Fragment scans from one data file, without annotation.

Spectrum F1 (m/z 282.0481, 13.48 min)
- 169.9228	1000
- 282.0482	542
- 71.0856	251
- 57.0701	236
